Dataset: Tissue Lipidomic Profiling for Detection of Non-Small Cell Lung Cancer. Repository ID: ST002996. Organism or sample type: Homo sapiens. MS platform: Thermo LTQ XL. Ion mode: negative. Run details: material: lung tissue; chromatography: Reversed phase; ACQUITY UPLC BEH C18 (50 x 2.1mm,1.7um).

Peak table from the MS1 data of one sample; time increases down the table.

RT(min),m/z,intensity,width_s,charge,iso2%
12.55,215.837,8.2e4,59,-,-
12.57,134.035,3.9e5,242,-,-
12.57,169.051,2.0e5,217,-,-
12.57,1070.677,1.3e5,33,1,-
12.57,768.598,1.2e5,42,1,-
12.59,121.039,5.4e5,253,-,-
12.59,226.978,9.7e4,66,-,-
12.59,175.062,7.6e4,204,-,-
12.59,470.025,6.5e4,50,-,-
12.59,796.548,5.9e4,19,-,-
12.61,255.844,1.4e5,46,-,-
12.61,889.675,5.9e4,21,-,-
12.61,940.672,5.3e4,12,-,-
12.61,156.030,5.3e4,78,-,-
12.63,316.739,7.0e5,16,-,-
12.63,226.801,6.8e5,14,-,-
12.63,318.737,3.4e5,13,-,-
12.63,163.907,2.2e5,57,-,-
12.63,1152.764,1.8e5,23,-,-
12.63,249.978,1.7e5,7,-,-
12.63,228.798,1.2e5,41,-,-
12.63,195.067,1.1e5,251,-,-
12.63,210.883,8.2e4,34,-,-
12.63,257.842,7.2e4,21,-,-
12.63,247.810,6.4e4,18,-,-
12.63,161.071,5.3e4,42,-,-
12.65,145.040,1.3e5,245,-,-
12.65,872.686,8.0e4,22,-,-
12.65,808.589,6.2e4,25,-,-
12.67,143.035,1.9e5,274,-,-
12.67,814.642,8.4e4,28,1,-
12.69,469.021,4.5e5,51,-,-
12.69,109.039,3.6e5,242,-,-
12.69,131.035,2.1e5,241,-,-
12.69,1153.768,1.2e5,22,1,-
12.69,196.051,7.8e4,188,-,-
12.69,173.035,6.6e4,263,-,-
12.69,115.029,5.4e4,19,-,-
12.71,113.988,2.7e5,196,-,-
12.71,117.020,7.7e4,15,-,-
12.73,107.024,4.9e5,218,-,-
12.73,156.056,2.1e5,256,-,-
12.73,136.050,1.9e5,178,-,-
12.73,207.067,1.6e5,301,-,-
12.73,457.106,9.7e4,71,-,-
12.73,178.061,5.8e4,60,-,-
12.73,208.051,5.4e4,66,-,-
12.75,180.972,8.6e4,144,-,-
12.75,159.019,8.3e4,91,-,-
12.75,112.988,6.8e4,35,-,-
12.75,213.077,6.6e4,178,-,-
12.79,777.462,6.2e5,19,-,-
12.79,110.023,6.9e4,262,-,-
12.79,141.045,5.8e4,126,-,-
12.81,777.963,2.8e5,22,-,-
12.81,210.067,5.2e4,29,-,-
12.83,117.019,7.1e4,31,-,-
12.83,198.078,6.8e4,160,-,-
12.83,130.050,5.7e4,88,-,-
12.85,778.465,9.1e4,15,-,-
12.88,1183.300,6.3e4,25,-,-
12.92,709.544,6.4e4,27,-,-
12.92,704.560,5.2e4,26,-,-
12.94,547.146,1.2e5,37,-,-
12.96,297.069,8.3e4,80,-,-
12.96,882.630,7.1e4,40,-,-
12.98,112.981,1.5e5,26,-,-
12.98,909.647,7.4e4,21,-,-
13.00,271.104,1.1e5,29,-,-
13.04,341.125,6.0e5,125,-,-
13.04,310.131,5.3e4,17,-,-
13.06,940.686,6.3e4,20,-,-
13.06,908.645,6.1e4,29,-,-
13.06,124.039,5.2e4,40,-,-
13.08,296.068,3.8e5,117,-,-
13.08,265.073,6.7e4,23,-,-
13.08,191.035,5.8e4,163,-,-
13.10,266.088,2.0e5,24,-,-
13.10,340.130,1.7e5,89,-,-
13.10,911.644,7.0e4,24,-,-
13.10,281.105,6.8e4,21,-,-
13.10,214.062,5.2e4,26,-,-
13.12,311.116,6.6e4,15,-,-
13.12,1084.714,5.8e4,13,-,-
13.14,235.062,1.7e5,24,-,-
13.16,219.041,6.8e4,33,-,-
13.18,130.050,5.8e4,35,-,-
13.21,938.656,3.1e5,10,1,-
13.21,458.422,6.9e4,20,-,-
13.21,883.628,5.6e4,24,-,-
13.23,677.587,1.0e5,16,-,-
13.23,134.046,6.4e4,108,-,-
13.25,771.637,3.9e5,17,-,-
13.25,592.567,1.0e5,13,-,-
13.25,906.636,7.7e4,20,-,-
13.25,897.681,7.4e4,23,-,-
13.25,888.663,6.6e4,7,-,-
13.25,700.909,6.5e4,22,-,-
13.27,734.631,1.3e5,12,-,-
13.27,1054.688,6.3e4,14,-,-
